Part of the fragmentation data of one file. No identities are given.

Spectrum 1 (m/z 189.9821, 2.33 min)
171.971(32)
172.956(793)
189.982(1000)
